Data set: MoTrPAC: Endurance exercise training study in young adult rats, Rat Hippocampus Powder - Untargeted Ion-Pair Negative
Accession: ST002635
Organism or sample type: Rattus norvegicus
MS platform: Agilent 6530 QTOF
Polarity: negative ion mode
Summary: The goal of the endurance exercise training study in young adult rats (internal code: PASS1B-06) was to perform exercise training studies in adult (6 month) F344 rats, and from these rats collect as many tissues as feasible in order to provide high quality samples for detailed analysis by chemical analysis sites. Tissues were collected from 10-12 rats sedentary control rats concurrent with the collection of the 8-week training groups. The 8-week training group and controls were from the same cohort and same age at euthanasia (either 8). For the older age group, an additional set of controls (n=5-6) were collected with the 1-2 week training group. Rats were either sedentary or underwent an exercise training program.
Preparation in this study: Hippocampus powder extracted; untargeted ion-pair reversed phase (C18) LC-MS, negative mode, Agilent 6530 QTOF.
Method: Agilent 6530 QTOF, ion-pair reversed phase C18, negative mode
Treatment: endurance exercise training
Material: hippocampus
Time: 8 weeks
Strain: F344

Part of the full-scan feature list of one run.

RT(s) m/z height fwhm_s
464 883.018 9.2e2 8
465 541.030 4.0e3 9
465 823.043 2.0e3 8
465 527.009 2.0e3 13
465 445.010 1.8e3 12
465 801.061 1.6e3 6
465 423.025 1.3e3 14
466 429.020 3.4e3 7
466 363.008 2.4e3 10
466 96.970 1.5e3 9
466 168.992 1.2e3 7
466 1015.024 1.2e3 7
466 639.003 1.2e3 4
466 548.978 1.1e3 7
466 666.996 8.9e2 10
466 611.143 8.8e2 16
467 451.003 3.0e3 6
467 548.095 2.8e3 8
467 268.916 2.8e3 13
467 733.014 1.6e3 6
467 711.031 1.6e3 5
467 570.076 1.4e3 5
467 540.978 9.1e2 15
468 594.970 9.2e2 6
470 627.020 1.5e3 9
470 865.069 1.4e3 7
471 702.135 3.1e3 5
471 775.039 1.7e3 5
471 427.013 1.7e3 8
471 627.066 1.6e3 6
471 797.021 1.5e3 6
471 706.992 1.5e3 7
471 1143.036 1.3e3 10
471 967.018 1.3e3 5
471 599.985 1.1e3 7
471 887.051 1.0e3 8
471 988.996 9.6e2 7
472 429.988 2.6e3 7
472 511.038 1.9e3 4
472 471.041 1.9e3 6
472 1053.000 1.7e3 6
472 1037.042 1.4e3 5
472 1121.055 1.4e3 5
472 1116.007 1.3e3 9
472 536.991 1.3e3 8
472 1091.054 1.1e3 5
472 482.994 1.1e3 7
472 855.003 1.0e3 6
472 1049.014 1.0e3 7
472 1099.071 9.9e2 5
473 345.011 4.2e3 7
473 951.058 4.0e3 7
473 861.026 3.7e3 7
473 1185.058 2.4e3 5
473 1009.045 2.4e3 6
473 553.048 2.3e3 7
473 1163.078 2.2e3 6
473 1031.030 2.0e3 6
473 524.982 1.8e3 7
473 946.011 1.3e3 5
473 486.963 1.3e3 6
473 575.026 1.2e3 7
473 959.001 1.1e3 4
473 832.983 1.0e3 7
473 621.007 9.8e2 6
473 527.963 9.5e2 5
474 691.028 3.9e3 6
474 422.955 3.4e3 9
474 767.022 2.4e3 6
474 1100.045 2.2e3 6
474 492.983 1.5e3 6
474 1135.019 1.4e3 6
474 748.007 1.2e3 6
474 945.039 1.2e3 7
474 745.030 1.1e3 6
475 789.004 1.9e3 6
475 503.001 1.7e3 7
475 423.969 1.4e3 7
475 405.030 1.3e3 7
475 769.987 9.8e2 6
475 1137.983 9.4e2 9
478 422.924 2.2e3 6
478 758.055 1.8e3 5
478 1032.033 1.7e3 7
478 1014.019 1.1e3 4
478 130.936 1.1e3 5
479 708.020 4.3e3 6
479 1034.061 4.1e3 6
479 1071.050 3.7e3 6
479 1078.024 3.0e3 5
479 1093.034 2.5e3 5
479 1094.023 1.8e3 9
479 1087.024 1.7e3 5
479 1019.048 1.5e3 6
479 1178.007 1.4e3 6
479 818.000 1.4e3 5
479 519.014 1.1e3 5
479 1029.031 9.5e2 6
480 717.019 3.6e3 5
480 782.064 3.0e3 5
